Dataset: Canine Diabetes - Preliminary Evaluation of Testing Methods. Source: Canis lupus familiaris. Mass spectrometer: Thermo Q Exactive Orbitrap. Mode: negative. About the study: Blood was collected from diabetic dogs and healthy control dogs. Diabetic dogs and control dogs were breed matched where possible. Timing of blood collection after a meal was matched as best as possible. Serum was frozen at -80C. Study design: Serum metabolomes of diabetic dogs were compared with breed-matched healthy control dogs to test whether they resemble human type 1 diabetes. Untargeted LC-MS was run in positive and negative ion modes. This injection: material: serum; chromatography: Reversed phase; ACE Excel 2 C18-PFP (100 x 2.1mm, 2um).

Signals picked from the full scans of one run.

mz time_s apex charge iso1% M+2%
254.9282 445 1.0e5 - - -
270.9580 445 1.2e5 - - -
272.1289 445 1.1e5 - - -
306.0052 445 4.7e5 1 16 -
164.9475 445 3.3e5 - - -
292.9402 445 2.0e5 - - -
274.1449 445 1.7e5 1 21 -
98.9557 445 1.7e5 - - -
226.9180 445 1.6e5 - - -
208.9369 445 1.4e5 - - -
194.9277 445 1.3e5 - - -
335.9848 445 1.3e5 - - -
367.9755 445 1.2e5 - - -
247.0283 445 9.8e4 - - -
230.9965 445 2.6e5 1 12 -
258.0417 445 2.1e5 - - -
433.9985 445 1.8e5 1 29 -
166.8332 445 1.3e5 - - -
216.9090 445 1.2e5 - - -
390.0630 445 1.1e5 1 14 -
295.9763 445 1.0e5 - - -
249.0044 445 1.0e5 - - -
170.8330 446 9.5e4 - - -
281.1003 446 1.6e5 1 17 -
327.0007 446 9.4e4 - - -
259.0134 446 4.9e5 1 10 -
187.0143 446 2.2e5 - - -
202.0873 446 6.1e5 1 16 -
110.0247 446 2.3e5 - - -
246.0769 446 6.2e5 1 18 -
403.1660 446 6.2e5 1 25 7
291.1019 446 2.1e5 1 14 -
200.0721 446 1.2e5 - - -
115.0764 446 9.4e4 - - -
186.0773 447 1.6e5 - - -
265.0305 447 1.4e5 - - -
217.0175 447 5.5e5 - - -
203.9970 447 1.0e5 - - -
151.0400 447 4.3e5 - - -
305.9631 447 1.7e5 1 13 -
